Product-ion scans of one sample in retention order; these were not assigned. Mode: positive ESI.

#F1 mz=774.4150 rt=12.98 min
74.0982 | 50; 163.0778 | 7; 255.2348 | 9; 384.3286 | 30; 401.3517 | 34; 665.5942 | 100; 667.6117 | 27; 683.5764 | 12; 683.6029 | 40; 693.6227 | 48; 697.6550 | 18; 701.6155 | 99; 729.6727 | 10; 774.4049 | 34

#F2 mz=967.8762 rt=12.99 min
384.3240 | 21; 386.3456 | 3; 401.3529 | 26; 665.5934 | 100; 666.6073 | 2; 667.6107 | 14; 683.6023 | 14; 949.8622 | 21; 950.8658 | 2; 964.8117 | 2; 967.8759 | 96

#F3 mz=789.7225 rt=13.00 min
402.3390 | 4; 617.5128 | 6; 665.5784 | 5; 666.5823 | 4; 666.6319 | 5; 694.6208 | 13; 701.6274 | 10; 702.6093 | 18; 704.5718 | 8; 704.6233 | 100; 730.6516 | 17; 773.3711 | 5; 773.3984 | 4; 789.7254 | 28

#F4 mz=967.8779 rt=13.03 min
355.3004 | 2; 384.3263 | 24; 386.3424 | 1; 401.3527 | 27; 403.3683 | 1; 665.5949 | 100; 666.5990 | 2; 667.6095 | 7; 683.6042 | 13; 949.8619 | 18; 967.8754 | 93

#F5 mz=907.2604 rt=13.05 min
221.0909 | 8; 281.0542 | 7; 282.0523 | 4; 341.0136 | 4; 342.0178 | 6; 355.0713 | 23; 356.0748 | 14; 429.0945 | 14; 430.0902 | 31; 723.5753 | 8; 724.5983 | 5; 725.5909 | 9; 890.3941 | 4; 907.2548 | 100

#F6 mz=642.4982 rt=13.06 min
80.0509 | 10; 105.0729 | 13; 195.0383 | 20; 276.2354 | 29; 308.2533 | 16; 318.2857 | 24; 330.1696 | 19; 360.3237 | 100; 387.3439 | 27; 557.2404 | 12; 563.4510 | 82; 607.5547 | 19; 624.4553 | 71; 624.4866 | 10

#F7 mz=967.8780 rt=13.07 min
355.3023 | 2; 367.3035 | 1; 384.3258 | 23; 401.3526 | 28; 403.3655 | 1; 665.5974 | 100; 666.6025 | 2; 667.6140 | 9; 683.6036 | 15; 949.8623 | 19; 967.8778 | 97

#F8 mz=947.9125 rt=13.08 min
100.1132 | 1; 364.3541 | 3; 381.3850 | 9; 414.3811 | 1; 627.6431 | 1; 645.6287 | 69; 647.6378 | 10; 647.6931 | 1; 663.6540 | 11; 664.6742 | 2; 929.9084 | 12; 947.9139 | 100

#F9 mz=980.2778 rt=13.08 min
207.0305 | 3; 221.0858 | 8; 281.0518 | 20; 295.1058 | 4; 341.0201 | 12; 355.0704 | 19; 369.1259 | 4; 381.3789 | 3; 415.0507 | 4; 429.0888 | 20; 503.1065 | 12; 645.6135 | 5; 963.2855 | 3; 980.2759 | 100

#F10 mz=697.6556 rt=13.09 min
105.0696 | 12; 369.1251 | 8; 379.3599 | 13; 381.3816 | 18; 386.3366 | 39; 386.3523 | 13; 403.3673 | 21; 414.3727 | 52; 431.4041 | 20; 620.6010 | 15; 638.6310 | 15; 661.6326 | 15; 679.6318 | 16; 697.6516 | 100

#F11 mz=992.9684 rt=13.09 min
381.3772 | 2; 414.3532 | 1; 645.6304 | 49; 647.6446 | 4; 663.6282 | 8; 663.6599 | 2; 663.6786 | 1; 708.6124 | 2; 929.8851 | 10; 929.9195 | 4; 947.8989 | 100; 947.9921 | 3; 948.8954 | 3; 948.9330 | 1

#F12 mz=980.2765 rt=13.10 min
147.0674 | 2; 207.0323 | 3; 221.0855 | 7; 266.9987 | 2; 281.0520 | 19; 295.1062 | 2; 341.0207 | 10; 355.0693 | 18; 369.1228 | 2; 415.0403 | 4; 429.0877 | 24; 475.0083 | 2; 503.1071 | 17; 980.2783 | 100

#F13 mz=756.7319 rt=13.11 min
358.3236 | 6; 384.3298 | 6; 386.3419 | 49; 403.3691 | 25; 414.3658 | 34; 414.3839 | 12; 431.3977 | 22; 575.2669 | 11; 639.5727 | 28; 647.6356 | 23; 683.6516 | 19; 697.6600 | 100; 698.6431 | 10; 756.7327 | 100

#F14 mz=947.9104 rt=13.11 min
100.1134 | 1; 364.3576 | 3; 381.3860 | 10; 645.6283 | 65; 647.6458 | 6; 663.6389 | 13; 929.8994 | 14; 947.9085 | 100

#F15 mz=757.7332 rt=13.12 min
281.0516 | 40; 341.0173 | 26; 386.3404 | 27; 387.3416 | 19; 403.3591 | 14; 414.3762 | 31; 415.0385 | 12; 415.3782 | 29; 429.0910 | 17; 503.1026 | 23; 640.5676 | 12; 697.6572 | 14; 698.6627 | 100; 757.7369 | 84

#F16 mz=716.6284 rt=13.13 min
358.3122 | 59; 386.3444 | 92; 387.3483 | 59; 401.3581 | 73; 414.3646 | 59; 415.3767 | 56; 416.3780 | 59; 639.5688 | 92; 639.5966 | 99; 667.5974 | 68; 681.5943 | 72; 699.5898 | 59; 699.6486 | 100; 699.6718 | 69

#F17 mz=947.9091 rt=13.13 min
100.1154 | 1; 364.3607 | 3; 381.3833 | 8; 381.4132 | 1; 383.3918 | 1; 627.5954 | 1; 645.6277 | 63; 647.6376 | 5; 663.6350 | 10; 929.8927 | 10; 929.9333 | 3; 947.9061 | 100

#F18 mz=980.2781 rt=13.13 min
147.0650 | 2; 207.0343 | 3; 221.0840 | 8; 281.0522 | 15; 295.1047 | 4; 341.0201 | 10; 355.0702 | 19; 369.1199 | 2; 415.0359 | 5; 429.0897 | 22; 503.1052 | 18; 645.6255 | 9; 963.2249 | 2; 980.2744 | 100

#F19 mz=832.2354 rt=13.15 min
147.0679 | 13; 221.0825 | 16; 267.0088 | 9; 281.0541 | 50; 326.9699 | 23; 341.0142 | 20; 355.0707 | 95; 384.3288 | 8; 386.3459 | 14; 415.0441 | 6; 489.0421 | 12; 503.1021 | 9; 683.6059 | 7; 832.2344 | 100

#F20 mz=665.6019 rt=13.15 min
100.1137 | 5; 364.3577 | 8; 366.3700 | 4; 367.2970 | 1; 381.3822 | 23; 383.4005 | 22; 384.3210 | 5; 384.3433 | 1; 401.3477 | 3; 647.6422 | 100

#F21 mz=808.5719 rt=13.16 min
100.1141 | 3; 122.0926 | 3; 364.3582 | 3; 366.3682 | 2; 381.3857 | 13; 383.4021 | 15; 395.1750 | 1; 647.6406 | 19; 647.6804 | 3; 723.5875 | 100; 791.5155 | 7; 808.5778 | 5

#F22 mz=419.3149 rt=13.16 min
46.0704 | 28; 85.1041 | 26; 111.0459 | 58; 112.0625 | 18; 129.0520 | 19; 129.0633 | 19; 149.0248 | 47; 201.1066 | 31; 202.1184 | 24; 276.2352 | 28; 276.2511 | 18; 360.3188 | 32; 360.3377 | 32; 402.2075 | 100

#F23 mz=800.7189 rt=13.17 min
100.1145 | 3; 105.0722 | 3; 136.1105 | 3; 384.3226 | 30; 384.3511 | 3; 401.3513 | 20; 647.6357 | 6; 665.5898 | 100; 665.6331 | 7; 683.5939 | 24; 683.6173 | 6; 701.5808 | 7; 701.6104 | 26; 701.6324 | 10

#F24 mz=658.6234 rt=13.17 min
105.0713 | 18; 358.3112 | 48; 359.3130 | 34; 375.3288 | 11; 377.3211 | 13; 384.3300 | 13; 385.3358 | 21; 386.3471 | 43; 401.3512 | 10; 402.3488 | 13; 640.5806 | 100; 640.6213 | 9; 641.5820 | 25; 641.6036 | 51

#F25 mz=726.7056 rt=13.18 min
100.1146 | 2; 364.3532 | 8; 381.3804 | 33; 645.5778 | 3; 645.6270 | 80; 649.6490 | 6; 649.6797 | 2; 663.6335 | 21; 663.6663 | 5; 667.6509 | 2; 667.6765 | 2; 681.6427 | 100; 682.6603 | 7; 708.6478 | 2

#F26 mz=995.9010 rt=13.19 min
386.3305 | 5; 403.3670 | 54; 647.6713 | 27; 665.5992 | 34; 667.5951 | 24; 667.6255 | 100; 695.6426 | 84; 695.6691 | 14; 950.9350 | 58

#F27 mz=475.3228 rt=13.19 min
102.1300 | 3; 107.0491 | 5; 130.1187 | 14; 149.0228 | 1; 301.1743 | 2; 335.1342 | 4; 429.2824 | 2; 475.3222 | 100

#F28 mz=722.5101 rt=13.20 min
330.1829 | 7; 381.3839 | 16; 551.3384 | 7; 607.4134 | 31; 637.4148 | 20; 645.6360 | 28; 649.6649 | 17; 663.6393 | 32; 667.6068 | 13; 669.6037 | 28; 677.6912 | 85; 705.4714 | 15; 705.4952 | 11; 722.5056 | 100

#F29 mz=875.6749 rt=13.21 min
100.1148 | 1; 116.9678 | 4; 195.0364 | 18; 364.3546 | 2; 364.3893 | 2; 381.3802 | 11; 578.5153 | 4; 602.5264 | 4; 645.6283 | 88; 663.6374 | 35; 681.6458 | 100; 875.6652 | 21

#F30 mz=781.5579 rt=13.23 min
381.3835 | 2; 382.3877 | 2; 409.2102 | 2; 521.4915 | 2; 645.6244 | 7; 646.6323 | 18; 663.6391 | 1; 664.6287 | 4; 682.6565 | 17; 723.5969 | 100; 724.5876 | 1; 724.6047 | 1; 763.4712 | 2; 781.5596 | 20

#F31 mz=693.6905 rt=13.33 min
100.1122 | 6; 335.1283 | 4; 364.3541 | 14; 381.3841 | 7; 383.3975 | 5; 394.3971 | 8; 411.4294 | 20; 412.3523 | 5; 564.5107 | 9; 609.2510 | 9; 648.6544 | 14; 675.6238 | 7; 675.6698 | 100; 693.6828 | 21

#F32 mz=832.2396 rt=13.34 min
147.0675 | 6; 221.0837 | 10; 267.0038 | 7; 281.0495 | 29; 341.0163 | 11; 355.0700 | 63; 395.1971 | 5; 415.0388 | 9; 429.0812 | 9; 577.1299 | 5; 620.6118 | 5; 620.6229 | 5; 638.4404 | 6; 832.2353 | 100

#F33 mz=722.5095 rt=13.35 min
291.2267 | 11; 381.3791 | 20; 383.3968 | 12; 387.3345 | 12; 551.3319 | 15; 607.3788 | 19; 645.6319 | 30; 649.6702 | 19; 663.4300 | 19; 663.4805 | 17; 663.6080 | 11; 669.6062 | 33; 705.4782 | 34; 722.4988 | 100

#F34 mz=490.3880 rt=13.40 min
73.0308 | 17; 90.0879 | 28; 100.1113 | 100; 102.1272 | 5; 122.0948 | 5; 195.0419 | 31; 405.2187 | 20

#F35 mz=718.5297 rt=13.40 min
105.0707 | 1; 117.0707 | 1; 131.0855 | 1; 355.2982 | 4; 367.2990 | 1; 384.3257 | 41; 401.3538 | 34; 665.5964 | 100; 683.6100 | 22; 701.6178 | 49

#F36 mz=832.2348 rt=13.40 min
207.0378 | 9; 221.0852 | 16; 266.9981 | 11; 281.0483 | 48; 355.0676 | 74; 355.2988 | 34; 384.3279 | 100; 401.3453 | 19; 401.3653 | 16; 429.0849 | 9; 503.1131 | 14; 665.5828 | 28; 665.6170 | 17; 832.2350 | 46

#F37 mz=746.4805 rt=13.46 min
105.0710 | 1; 131.0861 | 1; 355.2998 | 4; 367.2977 | 2; 384.3257 | 38; 401.3522 | 33; 534.4840 | 3; 665.5952 | 100; 666.5283 | 3; 669.6144 | 3; 683.6066 | 22; 693.6194 | 1; 701.6163 | 52

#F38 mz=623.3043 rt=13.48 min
83.0913 | 1; 195.0255 | 2; 318.2936 | 3; 319.2796 | 1; 328.3441 | 1; 360.3159 | 1; 382.2977 | 3; 383.1391 | 6; 387.2278 | 1; 395.1778 | 1; 564.4529 | 6; 623.3090 | 100

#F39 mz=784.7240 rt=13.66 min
100.1129 | 7; 102.1289 | 4; 122.0977 | 5; 384.3271 | 16; 386.3392 | 26; 395.1883 | 4; 401.3582 | 12; 403.3641 | 14; 649.6292 | 3; 667.6127 | 100; 685.6240 | 48; 724.5991 | 32; 725.6038 | 3; 784.7244 | 34

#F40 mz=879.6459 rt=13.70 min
116.9687 | 4; 152.9826 | 1; 195.0368 | 100; 395.1772 | 2; 403.3773 | 7; 578.5334 | 4; 667.5922 | 5; 667.6230 | 16; 667.6555 | 2; 685.6166 | 23; 685.6465 | 5; 723.5967 | 2; 794.4835 | 4; 879.6529 | 42

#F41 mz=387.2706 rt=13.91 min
77.0367 | 1; 91.0523 | 2; 147.0838 | 8; 207.0966 | 3; 287.1407 | 6; 387.2727 | 100

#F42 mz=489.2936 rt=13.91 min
73.0272 | 5; 117.1042 | 17; 335.1378 | 15; 353.1411 | 100

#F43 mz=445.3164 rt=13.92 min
445.1168 | 5; 445.2294 | 31; 445.2870 | 35; 445.3136 | 100; 445.3626 | 3

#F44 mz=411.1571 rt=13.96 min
80.0496 | 5; 80.9522 | 4; 210.0973 | 12; 217.0171 | 37; 353.1487 | 27; 394.3288 | 28; 411.1518 | 100

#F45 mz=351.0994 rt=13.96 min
101.0581 | 100

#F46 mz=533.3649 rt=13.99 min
80.9487 | 2; 173.0738 | 4; 487.3401 | 2; 533.3679 | 100

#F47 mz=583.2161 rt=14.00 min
413.1706 | 3; 515.1843 | 10; 515.2163 | 2; 583.2141 | 100

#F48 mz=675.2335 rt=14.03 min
80.0497 | 4; 335.1104 | 7; 356.3156 | 2; 358.3166 | 14; 359.3125 | 37; 376.3345 | 6; 384.3239 | 8; 385.3380 | 18; 640.5565 | 8; 640.5905 | 39; 658.5837 | 8; 658.6001 | 10; 658.6363 | 5; 675.2380 | 100

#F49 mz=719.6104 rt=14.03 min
105.0694 | 2; 131.0863 | 4; 355.2954 | 3; 356.3039 | 4; 384.3254 | 28; 385.3312 | 37; 401.3575 | 18; 402.3568 | 17; 666.5983 | 97; 667.5851 | 2; 684.6055 | 17; 684.6647 | 2; 702.6174 | 47; 719.6096 | 100

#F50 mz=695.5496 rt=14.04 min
412.2611 | 1; 615.5479 | 6; 659.6353 | 2; 677.6718 | 3; 677.6934 | 5; 695.5486 | 100

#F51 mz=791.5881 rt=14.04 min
666.5999 | 8; 702.6204 | 9; 702.6381 | 7; 706.4388 | 5; 707.6182 | 5; 723.5958 | 100; 723.6640 | 7; 724.5967 | 3

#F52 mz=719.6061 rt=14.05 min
105.0697 | 1; 131.0858 | 1; 355.3018 | 3; 356.3027 | 2; 367.3022 | 1; 384.3273 | 21; 385.3304 | 26; 401.3514 | 14; 402.3539 | 20; 666.5997 | 100; 684.6085 | 20; 702.6180 | 53; 719.6033 | 69

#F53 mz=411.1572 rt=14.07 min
80.0510 | 5; 89.0651 | 2; 217.0188 | 6; 353.1334 | 11; 411.1531 | 100

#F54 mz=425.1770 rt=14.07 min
71.0908 | 18; 81.0745 | 13; 85.1027 | 40; 105.0720 | 30; 155.0684 | 100; 163.0670 | 28

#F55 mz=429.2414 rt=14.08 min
195.0344 | 41; 341.0172 | 21; 369.2199 | 7; 371.1398 | 29; 429.2417 | 100

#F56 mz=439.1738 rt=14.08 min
80.0505 | 19; 91.0587 | 3; 94.0645 | 2; 108.0548 | 3; 133.0620 | 3; 133.0720 | 3; 276.2303 | 20; 318.2805 | 7; 318.2940 | 4; 354.1361 | 5; 354.1554 | 5; 360.3301 | 4; 371.1498 | 12; 439.1755 | 100

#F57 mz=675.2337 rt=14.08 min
358.3194 | 3; 359.3130 | 7; 376.3470 | 2; 384.3271 | 3; 385.3354 | 2; 401.3425 | 2; 402.3648 | 2; 640.5864 | 20; 640.6106 | 6; 640.6478 | 2; 658.4781 | 2; 658.5714 | 2; 658.5944 | 11; 675.2285 | 100

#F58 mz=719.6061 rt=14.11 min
131.0870 | 1; 355.2987 | 2; 356.3043 | 3; 368.3019 | 1; 384.3259 | 17; 385.3290 | 26; 401.3529 | 13; 402.3561 | 19; 665.6044 | 1; 666.6000 | 100; 684.6096 | 21; 702.6183 | 52; 719.6078 | 65

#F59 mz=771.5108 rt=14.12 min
102.1259 | 2; 194.9998 | 2; 305.2335 | 3; 344.8965 | 4; 707.6180 | 3; 711.4634 | 2; 723.5439 | 7; 723.5760 | 22; 723.6074 | 5; 724.5881 | 4; 724.6051 | 2; 725.5950 | 100; 753.9124 | 3; 771.5188 | 28

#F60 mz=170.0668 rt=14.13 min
56.9653 | 2; 66.0217 | 11; 67.9418 | 2; 68.9840 | 100; 82.0132 | 3; 84.9605 | 5; 85.0343 | 1; 86.9931 | 27; 87.9556 | 1; 96.9380 | 3; 96.9885 | 3; 110.0091 | 18; 140.9209 | 1; 153.0698 | 3

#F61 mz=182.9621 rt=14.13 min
51.9444 | 20; 55.9470 | 19; 56.9655 | 21; 68.9821 | 17; 80.9715 | 12; 84.9620 | 47; 96.9389 | 39; 99.9372 | 14; 99.9505 | 21; 100.9578 | 14; 105.0003 | 11; 108.9647 | 100; 112.9297 | 11; 126.9561 | 46

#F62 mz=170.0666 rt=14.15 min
43.0596 | 2; 66.0203 | 9; 68.9837 | 100; 84.9621 | 8; 86.9937 | 25; 96.9362 | 2; 96.9880 | 2; 110.0086 | 17; 111.0326 | 1; 129.0416 | 4; 140.9209 | 1; 154.0745 | 1

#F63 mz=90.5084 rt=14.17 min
40.0220 | 5; 41.0295 | 6; 43.0202 | 2; 49.9896 | 6; 56.9676 | 5; 57.9372 | 100; 73.9326 | 3; 74.9386 | 2; 81.9400 | 2; 81.9598 | 3; 83.9388 | 18; 83.9989 | 2; 84.9368 | 2; 84.9469 | 3

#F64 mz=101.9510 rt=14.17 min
41.0433 | 8; 42.0406 | 8; 43.0218 | 21; 43.0305 | 4; 43.0580 | 9; 55.9600 | 100; 56.9670 | 6; 58.0668 | 7; 60.0472 | 18; 60.9574 | 6; 71.9543 | 72; 72.0833 | 9; 73.9374 | 16; 101.9502 | 38

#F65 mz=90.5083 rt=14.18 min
40.0216 | 3; 41.0297 | 8; 42.0357 | 3; 43.0209 | 3; 49.9878 | 2; 55.9347 | 3; 56.9665 | 9; 57.9364 | 100; 72.9418 | 3; 81.9367 | 9; 83.9378 | 17; 83.9937 | 4; 84.9423 | 5; 85.9427 | 3

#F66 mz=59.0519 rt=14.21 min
41.0441 | 8; 42.0150 | 12; 42.8922 | 3; 43.0221 | 100; 44.0285 | 3; 59.0517 | 5

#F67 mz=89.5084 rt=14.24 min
43.0256 | 1; 53.9418 | 1; 54.9421 | 3; 55.9369 | 31; 56.9364 | 1; 61.0294 | 2; 68.9958 | 2; 69.9405 | 3; 71.9300 | 7; 72.9380 | 16; 79.9420 | 2; 81.9388 | 100; 82.9387 | 3; 82.9981 | 3

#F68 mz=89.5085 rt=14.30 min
40.0212 | 2; 43.0221 | 3; 53.9428 | 2; 55.9364 | 36; 56.9377 | 2; 68.9930 | 2; 69.9382 | 2; 71.9305 | 4; 72.9380 | 15; 73.9414 | 2; 79.9438 | 3; 80.9392 | 2; 81.9380 | 100; 82.9978 | 2

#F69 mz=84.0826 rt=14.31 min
40.0207 | 4; 41.0424 | 36; 42.0375 | 100; 43.0570 | 9; 57.9362 | 16

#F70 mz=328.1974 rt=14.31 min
45.0403 | 17; 84.9576 | 14; 89.0574 | 10; 89.0644 | 24; 98.9838 | 38; 113.9626 | 49; 128.8716 | 12; 143.8646 | 18; 143.8816 | 18; 143.9739 | 24; 172.8652 | 100; 200.8837 | 14; 245.8641 | 16; 283.1805 | 9

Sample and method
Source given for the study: unidentified soil organisms
Acquired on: TripleTOF 5600
Material: soil
Method: positive mode, TripleTOF 5600
Dataset: Nitrogen deposition soil samples
